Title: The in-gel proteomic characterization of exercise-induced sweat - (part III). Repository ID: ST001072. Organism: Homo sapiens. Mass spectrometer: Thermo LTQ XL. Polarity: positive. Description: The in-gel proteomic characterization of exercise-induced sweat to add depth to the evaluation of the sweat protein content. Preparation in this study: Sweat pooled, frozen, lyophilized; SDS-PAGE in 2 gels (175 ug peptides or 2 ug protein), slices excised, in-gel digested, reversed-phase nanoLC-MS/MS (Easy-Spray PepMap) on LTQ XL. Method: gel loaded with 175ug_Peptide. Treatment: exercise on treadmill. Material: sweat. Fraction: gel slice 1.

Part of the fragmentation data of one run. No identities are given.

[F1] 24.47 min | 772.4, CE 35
Intense, 25-100% at m/z 303.2 / 371.1 / 416.1 / 484.4 / 501.3 / 529.2 / 753.7 / 754.4 / 763.0.
Moderate, 5-25% at m/z 244.2 / 367.0 / 387.3 / 438.2 / 458.1 / 718.1 / 726.3 / 742.0 / 757.1.

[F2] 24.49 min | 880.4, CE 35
Intense, 25-100% at m/z 548.1 / 602.3 / 647.3 / 680.4 / 861.4 / 862.4.
Moderate, 5-25% at m/z 333.3 / 348.1 / 419.1 / 462.3 / 530.1 / 533.3 / 558.2 / 617.2 / 629.3 / 734.4 / 843.8 / 863.6.

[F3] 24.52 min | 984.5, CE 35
Intense, 25-100% at m/z 591.3 / 673.3 / 691.3 / 802.3 / 820.2 / 965.8 / 966.6.
Moderate, 5-25% at m/z 490.3 / 542.1 / 560.2 / 628.1 / 655.2 / 720.5 / 784.3 / 922.3 / 940.0 / 940.6 / 948.4.

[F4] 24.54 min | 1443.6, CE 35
Intense, 25-100% at m/z 878.6 / 1167.7 / 1408.6 / 1425.6 / 1426.7.
Moderate, 5-25% at m/z 521.3 / 647.3 / 923.4 / 975.4 / 1010.5 / 1105.5 / 1106.3 / 1123.0 / 1192.6 / 1297.5 / 1352.5 / 1407.4 / 1424.7.

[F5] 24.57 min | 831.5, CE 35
Intense, 25-100% at m/z 812.7 / 813.6.
Moderate, 5-25% at m/z 362.3 / 532.5 / 631.6 / 703.4 / 716.7 / 717.8 / 777.7 / 781.6 / 782.6 / 785.5 / 786.5 / 795.4 / 800.1 / 803.4 / 808.8 / 811.9.

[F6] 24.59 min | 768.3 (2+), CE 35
Intense, 25-100% at m/z 722.6 / 737.1 / 749.6 / 750.3 / 751.0 / 904.4 / 1019.5.
Moderate, 5-25% at m/z 375.0 / 446.0 / 452.9 / 517.0 / 713.4 / 746.0 / 753.0 / 758.2 / 758.8 / 905.5 / 1090.6.

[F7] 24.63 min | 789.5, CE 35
Intense, 25-100% at m/z 361.2 / 577.4 / 625.5 / 771.5.
Moderate, 5-25% at m/z 413.2 / 429.3 / 443.2 / 476.3 / 512.2 / 514.4 / 524.3 / 526.2 / 542.3 / 643.3 / 681.4 / 753.2 / 758.1 / 770.6.

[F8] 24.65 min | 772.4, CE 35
Intense, 25-100% at m/z 244.2 / 303.0 / 387.3 / 416.2 / 484.2 / 501.2 / 529.3 / 753.7 / 754.4 / 763.0.
Moderate, 5-25% at m/z 325.2 / 367.1 / 371.2 / 458.3 / 709.8 / 717.5 / 726.0 / 757.1.

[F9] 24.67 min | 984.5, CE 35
Intense, 25-100% at m/z 591.5 / 673.3 / 802.3 / 820.3 / 940.5 / 966.4.
Moderate, 5-25% at m/z 389.3 / 542.1 / 560.3 / 655.2 / 691.3 / 720.4 / 776.4 / 784.3 / 838.2 / 922.6 / 948.6 / 965.4.

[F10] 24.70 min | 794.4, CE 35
Intense, 25-100% at m/z 666.4.
Moderate, 5-25% at m/z 569.3 / 575.4 / 703.4 / 739.7 / 763.4 / 772.0 / 775.8 / 776.5 / 777.4.
Faint, 0-5% at m/z 679.8 / 747.9 / 757.7 / 774.9.

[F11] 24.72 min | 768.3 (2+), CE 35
Intense, 25-100% at m/z 375.1 / 446.0 / 749.0 / 750.1 / 758.6 / 904.4.
Moderate, 5-25% at m/z 517.2 / 713.3 / 714.3 / 723.1 / 736.7 / 737.4 / 744.6 / 746.1 / 751.0 / 753.1 / 905.6 / 1019.4.

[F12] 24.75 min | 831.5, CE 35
Intense, 25-100% at m/z 813.0 / 813.7.
Moderate, 5-25% at m/z 362.2 / 532.2 / 631.5 / 667.5 / 703.4 / 716.9 / 767.5 / 777.0 / 785.7 / 786.6 / 795.4 / 801.6 / 803.9 / 809.0 / 812.0 / 814.5.

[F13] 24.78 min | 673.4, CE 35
Intense, 25-100% at m/z 258.2 / 328.3 / 329.2 / 399.3 / 400.3 / 638.5 / 654.9 / 655.6 / 656.4.
Moderate, 5-25% at m/z 416.3 / 428.2 / 454.1 / 471.3 / 499.3 / 636.7 / 654.1 / 663.8 / 664.5.

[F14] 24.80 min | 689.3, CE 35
Intense, 25-100% at m/z 258.1 / 397.1 / 415.2 / 671.3 / 672.3 / 679.8.
Moderate, 5-25% at m/z 239.1 / 257.2 / 275.2 / 302.1 / 368.9 / 387.2 / 414.6 / 475.4 / 575.0 / 643.6 / 653.3 / 670.6.

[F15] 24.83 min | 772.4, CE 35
Intense, 25-100% at m/z 303.1 / 416.2 / 484.1 / 501.4 / 529.2 / 726.3 / 753.5 / 754.4.
Moderate, 5-25% at m/z 325.1 / 367.1 / 371.1 / 387.3 / 438.2 / 458.1 / 727.3 / 740.9 / 741.8 / 763.0.

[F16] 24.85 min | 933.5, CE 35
Intense, 25-100% at m/z 842.5 / 889.6 / 915.6 / 916.7.
Moderate, 5-25% at m/z 519.1 / 610.2 / 628.4 / 660.4 / 741.3 / 824.6 / 871.5 / 889.0 / 897.3 / 898.4 / 903.3 / 905.5 / 914.4 / 915.0.

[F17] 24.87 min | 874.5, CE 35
Intense, 25-100% at m/z 348.2 / 461.3 / 575.5 / 674.5 / 855.9 / 856.6 / 857.5.
Moderate, 5-25% at m/z 558.4 / 624.5 / 693.4 / 711.3 / 728.3 / 746.4 / 759.7 / 829.1 / 830.3 / 838.3 / 854.9.

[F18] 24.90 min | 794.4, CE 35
Intense, 25-100% at m/z 666.6 / 703.4 / 776.4.
Moderate, 5-25% at m/z 523.2 / 569.3 / 575.4 / 666.0 / 730.5 / 739.8 / 748.3 / 749.5 / 757.9 / 772.1 / 775.0 / 775.7 / 777.5 / 783.9 / 784.7.

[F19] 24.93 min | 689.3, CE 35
Intense, 25-100% at m/z 258.2 / 397.0 / 414.9 / 670.7 / 671.5 / 672.5.
Moderate, 5-25% at m/z 239.1 / 240.1 / 257.2 / 275.2 / 302.2 / 369.0 / 387.0 / 388.2 / 475.4 / 653.3 / 674.1 / 679.6.

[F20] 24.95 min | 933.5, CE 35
Intense, 25-100% at m/z 842.7 / 889.6 / 915.2 / 916.5.
Moderate, 5-25% at m/z 610.1 / 660.5 / 741.3 / 818.9 / 824.6 / 842.1 / 871.1 / 888.9 / 897.2 / 897.8 / 898.5 / 903.3 / 905.4 / 913.5.

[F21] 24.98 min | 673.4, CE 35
Intense, 25-100% at m/z 258.1 / 329.1 / 400.2 / 638.3 / 654.7 / 655.5 / 656.5.
Moderate, 5-25% at m/z 328.4 / 399.3 / 428.2 / 454.2 / 471.2 / 499.4 / 627.4 / 628.3 / 629.2 / 663.6 / 664.5.

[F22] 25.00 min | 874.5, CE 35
Intense, 25-100% at m/z 348.2 / 461.3 / 575.3 / 674.4 / 855.7 / 856.5.
Moderate, 5-25% at m/z 558.5 / 711.5 / 728.4 / 802.2 / 828.6 / 837.8 / 838.5 / 839.4 / 843.4 / 844.5 / 854.8 / 857.6.

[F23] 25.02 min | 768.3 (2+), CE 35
Intense, 25-100% at m/z 375.0 / 446.1 / 714.1 / 722.1 / 722.8 / 736.6 / 745.9 / 749.2 / 749.8 / 750.5 / 758.0 / 758.7 / 904.4 / 905.3 / 1019.4.
Moderate, 5-25% at m/z 452.7 / 653.8 / 737.4.

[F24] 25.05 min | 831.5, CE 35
Intense, 25-100% at m/z 813.0 / 813.8.
Moderate, 5-25% at m/z 532.3 / 631.6 / 716.7 / 770.2 / 776.1 / 777.1 / 782.6 / 784.9 / 786.4 / 795.2 / 799.7 / 803.6 / 809.8 / 811.0 / 812.0 / 814.4.

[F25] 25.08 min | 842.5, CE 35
Intense, 25-100% at m/z 436.1 / 798.6 / 824.5.
Moderate, 5-25% at m/z 255.2 / 272.2 / 353.0 / 385.4 / 454.2 / 472.2 / 482.1 / 535.2 / 553.3 / 571.3 / 780.5 / 797.9 / 812.5 / 823.2 / 825.5.

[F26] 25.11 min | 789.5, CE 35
Intense, 25-100% at m/z 577.3 / 625.3 / 770.7 / 771.5.
Moderate, 5-25% at m/z 361.3 / 429.2 / 443.1 / 476.4 / 494.3 / 497.3 / 512.0 / 514.2 / 526.2 / 542.3 / 643.6 / 681.4 / 745.2 / 753.3.

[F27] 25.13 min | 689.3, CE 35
Intense, 25-100% at m/z 397.1 / 415.1 / 671.3 / 672.4.
Moderate, 5-25% at m/z 239.1 / 240.1 / 257.3 / 258.2 / 275.2 / 302.1 / 369.0 / 387.1 / 388.3 / 414.4 / 475.3 / 653.1 / 654.4 / 670.2.

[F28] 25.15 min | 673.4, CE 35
Intense, 25-100% at m/z 255.2 / 258.1 / 328.4 / 329.1 / 400.3 / 428.2 / 628.4 / 629.4 / 638.4 / 654.5 / 655.4 / 656.4.
Moderate, 5-25% at m/z 399.3 / 454.2 / 499.3 / 637.6 / 643.5 / 664.2.

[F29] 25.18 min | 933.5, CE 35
Intense, 25-100% at m/z 842.5 / 889.5 / 905.4 / 914.7 / 915.4 / 916.6.
Moderate, 5-25% at m/z 628.5 / 660.4 / 798.3 / 859.2 / 871.7 / 873.5 / 888.6 / 897.1 / 898.2 / 902.5 / 903.4 / 913.5.

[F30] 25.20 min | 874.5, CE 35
Intense, 25-100% at m/z 844.4 / 856.2.
Moderate, 5-25% at m/z 348.3 / 461.2 / 558.4 / 575.3 / 674.5 / 728.3 / 759.8 / 784.3 / 809.3 / 813.2 / 814.3 / 829.4 / 838.4 / 843.4 / 846.5 / 857.4.
